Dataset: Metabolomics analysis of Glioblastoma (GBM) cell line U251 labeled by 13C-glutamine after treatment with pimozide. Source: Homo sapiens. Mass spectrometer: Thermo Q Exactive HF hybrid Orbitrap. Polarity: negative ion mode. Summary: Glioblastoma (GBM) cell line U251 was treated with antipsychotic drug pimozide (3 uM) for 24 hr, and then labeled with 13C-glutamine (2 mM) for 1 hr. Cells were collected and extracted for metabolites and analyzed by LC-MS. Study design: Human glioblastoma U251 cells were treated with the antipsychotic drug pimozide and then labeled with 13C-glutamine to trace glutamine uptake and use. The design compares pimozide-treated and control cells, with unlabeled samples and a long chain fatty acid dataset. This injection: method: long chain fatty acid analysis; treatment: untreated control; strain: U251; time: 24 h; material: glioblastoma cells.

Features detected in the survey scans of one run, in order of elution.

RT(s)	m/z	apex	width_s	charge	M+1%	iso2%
1009	680.490	7.9e4	6	-	-	-
1009	397.333	5.7e4	3	-	-	-
1011	734.498	6.7e4	6	1	54	-
1012	720.484	1.7e5	6	1	41	-
1013	407.317	5.2e4	3	1	30	-
1013	381.302	5.5e4	3	1	27	-
1015	794.559	2.5e5	3	1	41	14
1015	444.316	6.6e4	6	1	29	-
1016	311.296	1.7e5	3	1	23	-
1017	262.977	5.9e4	12	-	-	-
1018	381.338	7.4e4	3	1	28	-
1018	748.506	6.3e4	3	1	36	-
1019	369.302	3.0e5	3	1	25	-
1019	747.501	9.2e4	4	-	-	-
1020	724.516	1.1e5	3	1	48	16
1021	459.327	2.6e5	3	1	35	7
1022	792.543	5.9e4	3	1	49	-
1022	720.484	1.9e5	4	1	40	-
1022	730.556	6.5e4	3	-	-	-
1023	323.296	1.9e5	3	1	22	-
1024	732.521	7.9e4	3	-	-	-
1024	782.538	1.4e5	3	1	50	-
1025	763.568	5.1e4	3	-	-	-
1025	706.506	7.1e4	4	1	43	-
1025	423.385	3.2e5	3	1	29	6
1028	759.570	2.2e5	3	1	35	-
1028	397.333	8.3e4	3	1	28	-
1030	794.558	2.3e5	3	1	49	13
1031	758.550	1.6e5	3	-	-	-
1031	772.570	1.1e5	3	1	54	-
1031	712.540	5.2e4	3	-	-	-
1032	459.327	1.4e5	3	1	37	-
1032	383.317	1.1e5	3	1	25	-
1032	770.501	1.1e5	14	1	45	-
1032	505.333	8.2e4	3	1	37	-
1032	784.517	5.3e4	14	-	-	-
1033	422.365	2.3e5	3	-	-	-
1033	748.577	5.1e4	4	1	36	-
1033	761.588	5.0e4	3	1	43	-
1033	423.367	5.1e4	2	-	-	-
1034	355.322	5.6e4	4	-	-	-
1034	325.312	1.9e5	8	1	22	-
1034	777.581	1.2e5	3	1	51	-
1035	763.565	3.0e5	3	1	45	13
1035	766.526	1.6e5	3	-	-	-
1035	780.541	7.5e4	3	-	-	-
1036	767.530	7.9e4	3	-	-	-
1036	734.498	5.8e4	14	-	-	-
1036	706.506	1.2e5	3	-	-	-
1037	707.509	4.9e4	3	-	-	-
1037	423.279	1.3e5	7	-	-	-
1039	759.572	6.7e4	4	-	-	-
1039	750.527	5.8e4	5	1	47	-
1040	716.534	1.7e5	3	1	44	17
1040	730.552	1.2e5	3	1	47	11
1041	694.505	7.2e4	4	-	-	-
1042	349.312	5.2e4	4	1	28	-
1042	761.585	1.7e5	3	1	47	-
1042	756.522	2.7e5	3	1	46	17
1042	552.184	6.6e4	3	1	26	-
1042	770.545	9.9e4	2	1	46	-
1043	794.558	9.1e4	3	1	44	-
1045	748.507	1.6e5	4	1	28	-
1045	498.454	7.3e4	3	1	34	-
1045	357.302	1.9e5	3	1	24	-
1045	379.283	5.7e4	3	1	25	-
1046	725.509	1.0e5	4	1	63	21
1046	415.343	5.5e4	3	1	32	-
1046	719.501	1.4e5	3	1	44	-
1047	790.484	8.3e4	4	-	-	-
1048	770.501	2.3e5	3	1	45	-
1048	772.516	2.1e5	6	1	45	-
1048	459.327	1.4e5	3	1	37	-
1048	569.407	1.0e5	3	1	34	-
1048	784.513	9.8e4	3	1	49	-
1048	786.531	9.2e4	6	-	-	-
1048	782.558	8.7e4	3	1	44	-
1050	750.526	6.0e4	3	1	47	-
1050	698.495	5.0e4	2	-	-	-
1050	697.492	1.2e5	2	-	-	-
1050	774.526	5.0e4	6	-	-	-
1051	364.323	1.1e5	3	-	-	-
1051	437.400	6.9e4	3	1	33	-
1052	653.465	9.3e4	6	1	48	-
1053	745.571	8.7e4	4	-	-	-
1053	687.545	5.2e4	5	1	48	-
1053	743.554	5.0e4	3	-	-	-
1054	744.569	2.0e5	4	-	-	-
1054	742.550	1.1e5	3	-	-	-
1054	569.406	6.6e4	3	1	35	-
1054	411.349	1.2e5	3	1	29	-
1054	756.568	5.4e4	4	1	48	-
1054	750.579	1.1e5	5	-	-	-
1056	489.280	7.5e4	5	-	-	-
1057	383.317	1.7e5	3	1	27	-
1058	443.248	1.8e5	5	1	39	22
1059	792.543	5.8e4	4	-	-	-
1060	339.328	1.6e5	9	1	26	-
1060	397.333	1.4e5	3	1	29	10
1061	752.530	7.0e4	7	-	-	-
1062	745.516	1.2e5	8	1	44	-
1063	459.327	1.3e5	3	1	36	-
1064	612.596	8.3e4	3	1	45	-
1064	413.343	6.4e4	3	1	34	-
1064	626.611	6.3e4	3	1	39	-
1065	493.427	5.7e4	4	-	-	-
1068	760.559	1.7e5	3	1	46	-
1068	512.469	9.2e4	3	1	37	-
1068	751.592	1.3e5	3	1	21	12
1070	708.521	2.8e5	3	1	41	11
1070	722.537	1.1e5	3	1	46	12
1072	752.530	5.9e4	6	-	-	-
1073	425.364	7.2e4	3	1	29	-
1074	411.348	1.4e5	3	1	27	-
1074	751.528	9.2e4	6	-	-	-
1074	760.512	6.3e4	3	1	47	-
1075	505.333	1.1e5	2	1	36	-
1075	519.348	8.5e4	2	1	40	-
1075	736.516	2.6e5	2	1	43	14
1076	655.423	1.2e5	4	1	41	-
1078	473.282	2.7e5	7	1	33	7
1078	409.311	2.2e5	2	1	31	-
1078	485.385	1.9e5	3	1	36	15
1078	403.307	1.6e5	5	1	25	-
1078	598.507	1.5e5	2	1	42	-
1078	293.176	1.5e5	7	1	20	-
1078	245.103	1.4e5	6	1	13	-
1078	257.103	9.8e4	7	-	-	-
1078	273.135	9.4e4	7	-	-	-
1078	255.088	8.4e4	6	-	-	-
1078	259.119	8.1e4	12	-	-	-
1078	618.452	7.9e4	3	1	39	-
1078	315.145	6.8e4	8	-	-	-
1078	777.540	6.8e4	5	-	-	-
1078	299.114	6.7e4	6	-	-	-
1078	287.114	6.6e4	8	-	-	-
1078	229.108	6.5e4	6	-	-	-
1078	417.322	6.5e4	5	-	-	-
1078	243.088	6.3e4	6	-	-	-
1078	499.400	6.2e4	3	1	38	-
1078	734.475	5.9e4	3	1	50	-
1078	425.364	5.3e4	3	-	-	-
1078	612.523	5.2e4	2	1	39	-
1078	581.526	5.0e4	5	-	-	-
1078	257.140	5.0e4	6	-	-	-
1078	215.093	1.8e5	8	-	-	-
1078	407.315	1.5e5	2	1	25	-
1078	714.556	1.5e5	3	1	45	-
1078	782.536	9.0e4	4	1	50	-
1078	660.462	8.5e4	4	1	47	-
1078	309.171	7.6e4	5	-	-	-
1078	792.557	7.2e4	5	-	-	-
1078	289.130	6.3e4	7	-	-	-
1078	625.467	6.1e4	5	-	-	-
1078	271.119	5.8e4	9	-	-	-
1078	778.545	5.4e4	5	1	41	-
1078	283.119	5.2e4	9	-	-	-
1078	489.376	5.0e4	5	-	-	-
1079	791.551	5.7e4	3	-	-	-
1080	694.285	1.7e5	2	1	32	-
1080	325.185	1.0e5	4	-	-	-
1080	794.574	7.5e4	4	1	36	-
1080	758.537	2.2e5	3	1	46	-
1080	475.361	1.8e5	5	-	-	-
1080	485.274	1.8e5	3	1	51	-
1080	799.534	1.0e5	4	-	-	-
1080	311.169	6.2e4	4	-	-	-
1080	265.148	5.1e4	4	-	-	-
1080	268.117	5.1e4	5	-	-	-
1081	411.348	3.1e5	2	1	27	-
1081	798.530	2.4e5	4	-	-	-
1081	365.268	1.8e5	4	-	-	-
1081	529.279	1.6e5	4	1	40	20
1081	479.336	1.5e5	2	1	30	28
1081	777.570	7.5e4	1	1	43	-
1081	431.315	7.4e4	4	-	-	-
1081	339.327	6.4e4	5	-	-	-
1081	493.352	5.9e4	3	1	37	-
1081	476.364	5.5e4	4	-	-	-
1081	185.082	5.1e4	10	-	-	-
1081	297.244	5.0e4	5	-	-	-
1081	337.236	1.5e5	5	1	23	-
1081	254.101	1.2e5	4	-	-	-
1081	528.464	9.3e4	2	1	36	-
1081	242.176	8.7e4	5	-	-	-
1081	231.088	7.7e4	7	-	-	-
1081	393.269	7.2e4	3	-	-	-
1081	241.033	7.0e4	4	-	-	-
1081	227.055	6.5e4	7	-	-	-
1081	200.130	6.4e4	5	-	-	-
1081	213.077	6.0e4	6	-	-	-
1081	768.561	6.0e4	5	-	-	-
1081	214.145	5.7e4	5	-	-	-
1081	717.480	5.2e4	4	-	-	-
1081	301.130	5.1e4	10	-	-	-
1081	736.494	9.5e4	2	-	-	-
1081	764.522	9.0e4	5	-	-	-
1081	381.338	7.3e4	3	1	30	-
1081	459.327	6.2e4	2	1	36	-
1081	623.452	6.1e4	5	-	-	-
1081	227.093	5.9e4	7	-	-	-
1081	752.547	6.4e4	3	1	54	-
1081	766.546	1.2e5	3	1	47	-
1081	551.469	1.1e5	3	-	-	-
1081	599.454	5.4e4	2	1	43	-
1081	496.438	1.1e5	2	-	-	-
1081	596.337	8.9e4	2	1	33	-
1081	569.449	7.2e4	2	1	36	-
1081	740.523	6.3e4	4	1	49	-
1081	345.169	6.1e4	4	-	-	-
1082	556.478	6.2e4	2	1	33	-
1082	549.463	9.2e4	2	1	37	-
1082	273.098	7.0e4	7	-	-	-
1082	749.519	1.2e5	6	-	-	-
1082	596.492	9.0e4	2	1	38	-
1082	329.161	5.7e4	9	-	-	-
1082	620.453	5.0e4	2	-	-	-
1082	196.026	2.5e5	5	-	-	-
1083	622.247	5.8e4	3	-	-	-
1083	748.516	2.6e5	6	-	-	-
1084	786.530	5.6e4	4	1	51	-
1085	239.129	5.7e4	22	-	-	-
1086	389.343	2.6e5	3	1	30	9
1086	771.533	1.0e5	6	-	-	-
1087	712.296	9.5e4	6	1	31	-
1087	734.537	8.9e4	5	-	-	-
1087	778.549	6.0e4	8	-	-	-
1087	508.475	5.8e4	3	1	39	-
1087	655.161	2.3e5	3	-	-	-
1087	315.077	8.6e4	3	1	23	-
1087	656.161	1.3e5	3	-	-	-
1087	657.159	1.0e5	3	1	51	19
1088	239.060	1.1e5	3	-	-	-
1088	351.327	9.2e4	3	-	-	-
1090	777.546	1.0e5	14	-	-	-
1091	786.531	8.1e4	5	1	43	-
1091	736.494	2.1e5	3	1	48	14
1094	640.627	2.5e5	3	1	46	-
1094	655.646	8.9e4	3	1	24	-
1094	654.642	1.9e5	3	-	-	-
1095	411.348	5.4e4	3	1	30	-
1096	580.216	1.3e5	3	-	-	-
1097	552.464	7.7e4	3	1	34	-
1098	744.566	2.7e5	3	1	48	14
1098	758.584	2.0e5	3	1	46	-
1100	383.354	1.6e5	3	1	28	-
1101	205.010	5.6e4	85	-	-	-
1102	415.359	9.1e4	3	1	32	-
1103	523.474	5.9e4	3	-	-	-
1103	747.532	9.1e4	4	1	47	-
1103	753.541	5.4e4	4	1	47	-
1104	752.539	2.3e5	4	-	-	-
1104	766.555	1.1e5	4	-	-	-
1105	446.377	6.2e4	3	1	34	-
1109	554.480	6.8e4	3	1	38	-
1109	385.333	8.8e4	3	1	29	-
1110	762.517	9.2e4	5	1	48	-
1112	465.432	2.8e5	3	1	33	6
1113	439.380	7.2e4	3	-	-	-
1114	778.555	1.7e5	14	1	23	-
1116	411.348	1.4e5	3	-	-	-
1118	564.345	5.2e4	2	1	42	-
1119	762.511	8.9e4	3	1	50	16
1119	792.570	8.0e4	14	-	-	-
1119	720.499	5.7e4	3	1	46	-
1121	773.549	8.1e4	14	-	-	-
1122	688.495	1.1e5	4	1	42	12
1124	367.359	1.7e5	6	-	-	-
1124	551.479	6.4e4	3	1	39	-
1124	568.496	2.0e5	3	1	37	23
1124	538.485	5.5e4	3	-	-	-
1125	524.469	1.1e5	3	-	-	-
1128	391.359	2.9e5	3	1	29	7
1128	736.552	8.1e4	3	-	-	-
1128	760.553	5.1e4	3	1	49	-
1131	788.527	2.3e5	4	1	53	-
1131	650.278	9.2e4	3	1	30	-
1131	664.294	8.7e4	3	-	-	-
1132	439.380	7.9e4	3	1	30	-
1132	738.510	3.3e5	3	1	48	14
1133	764.535	4.9e4	5	1	48	-
1135	714.511	2.7e5	5	1	46	13
1136	594.511	1.8e5	3	1	39	17
1136	577.495	5.8e4	3	-	-	-
1136	580.496	3.1e5	3	1	38	15
1136	553.494	7.3e4	3	1	36	-
1137	740.328	6.1e4	6	-	-	-
1138	353.343	1.5e5	2	1	27	-
1138	762.570	5.3e4	6	-	-	-
1141	654.253	7.4e4	4	1	30	-
1144	608.247	1.9e5	2	1	29	9
1144	790.558	1.5e5	6	1	50	-
1147	381.374	1.0e5	8	-	-	-
1147	740.526	9.3e4	7	-	-	-
1149	772.532	3.0e5	5	1	52	-
1149	762.569	1.2e5	7	1	49	-
1150	580.496	1.1e5	3	1	37	-
1150	594.512	6.8e4	3	1	34	-
1150	776.587	6.3e4	7	-	-	-
1151	788.586	7.2e4	4	1	49	-
1151	472.347	5.1e4	7	-	-	-
1154	748.533	2.5e5	4	1	49	-
1156	792.580	2.0e5	4	1	45	15
1159	596.528	5.6e4	3	1	37	-
1159	582.511	7.7e4	3	1	42	-
1160	788.586	5.1e4	4	1	50	-
1162	453.395	8.5e4	3	1	33	-
1164	413.364	5.3e4	3	1	28	-
1164	446.968	5.6e4	2	-	-	-
1165	774.548	8.0e4	8	-	-	-
1165	750.540	4.9e4	9	-	-	-
1165	313.079	1.6e5	2	1	29	13
1165	239.060	9.2e4	3	1	19	-
1166	729.180	1.2e5	2	1	72	56
1167	766.543	7.4e4	5	1	47	14
1167	537.489	7.2e4	3	1	37	-
1168	791.546	1.1e5	3	-	-	-
1168	790.543	2.2e5	4	-	-	-
1170	393.374	2.0e5	3	1	30	9
1170	446.969	1.3e5	2	1	11	-
1173	716.526	2.1e5	8	1	47	-
1173	330.981	1.0e5	2	-	-	-
1173	692.327	1.9e5	2	1	33	11
1173	678.311	1.4e5	2	1	34	9
1174	582.512	3.0e5	3	1	39	21
1174	596.527	1.8e5	3	1	42	-
1174	579.511	6.0e4	3	1	44	-
1179	792.558	1.6e5	5	1	50	15
1183	353.198	5.0e4	2	-	-	-
1183	196.026	3.2e5	4	1	8	-
1183	658.240	8.0e4	2	1	31	45
1183	717.529	6.4e4	2	1	28	-
1183	685.259	5.8e4	2	1	34	-
1183	245.103	5.5e4	2	-	-	-
1183	571.499	3.3e5	2	1	37	39
1183	774.548	2.0e5	2	1	49	16
1183	473.283	2.0e5	3	1	32	-
1183	682.286	1.5e5	4	1	31	-
1183	273.098	5.4e4	3	-	-	-
1183	668.269	5.2e4	4	1	31	-
1183	235.001	5.1e4	80	-	-	-
1183	231.088	5.1e4	3	-	-	-
1183	598.517	3.2e5	2	1	37	9
1184	631.525	7.0e4	3	1	38	-
1184	649.515	1.2e5	5	1	40	-
1186	790.601	1.6e5	7	1	48	-
1186	583.533	6.4e4	11	1	26	-
1186	636.279	2.1e5	2	1	31	10
1186	750.548	2.0e5	7	1	47	-
1186	578.528	1.7e5	11	1	39	9
1186	582.530	3.0e5	11	-	-	-
1186	596.546	2.0e5	11	1	22	-
1189	381.374	1.2e5	3	1	29	-
1193	776.563	1.1e5	12	1	52	-
1197	409.406	1.2e5	5	1	29	-
1197	272.998	5.8e4	81	-	-	-
1197	768.558	5.0e4	10	1	45	-
1198	211.001	6.2e4	81	-	-	-
1200	750.548	1.6e5	8	1	47	-
1207	481.427	9.7e4	3	1	33	-
1210	320.999	8.3e4	81	-	-	-
1211	720.358	2.4e5	2	1	35	-
1211	707.345	5.5e4	2	-	-	-
1211	706.342	1.6e5	2	-	-	-
1212	296.999	7.4e4	82	-	-	-
1212	455.015	9.1e4	81	-	-	-
1212	423.008	1.1e5	81	-	-	-
1212	247.001	1.1e5	81	-	-	-
1212	245.003	7.4e4	81	-	-	-
1212	262.994	6.7e4	81	-	-	-
1212	332.999	6.6e4	82	-	-	-
1212	238.996	6.4e4	81	-	-	-
1212	473.003	6.4e4	81	-	-	-
1212	519.028	6.0e4	82	-	-	-
1212	315.008	6.0e4	81	-	-	-
1212	256.986	5.2e4	82	-	-	-
1212	408.989	5.2e4	36	-	-	-
1212	229.010	5.1e4	80	-	-	-
1212	369.039	6.7e4	76	-	-	-
1212	371.017	5.7e4	81	-	-	-
1212	295.002	5.4e4	81	-	-	-
1212	601.031	5.0e4	82	-	-	-
1214	423.421	5.9e4	6	1	31	-
1214	501.040	5.4e4	81	-	-	-
1219	361.012	5.2e4	81	-	-	-
1219	387.030	1.1e5	81	-	-	-
1219	200.999	6.6e4	80	-	-	-
1219	192.990	6.6e4	80	-	-	-
1219	242.989	5.5e4	80	-	-	-
1220	289.011	9.9e4	81	-	-	-
1220	283.002	8.1e4	81	-	-	-
1220	329.006	5.4e4	81	-	-	-
1220	202.994	5.1e4	81	-	-	-
1220	301.012	9.2e4	80	-	-	-
1220	317.006	7.1e4	81	-	-	-
1220	226.995	2.1e5	80	-	-	-
1220	209.005	1.9e5	79	-	-	-
1220	355.022	1.6e5	81	-	-	-
1220	337.030	1.1e5	81	-	-	-
1220	319.003	1.1e5	80	-	-	-
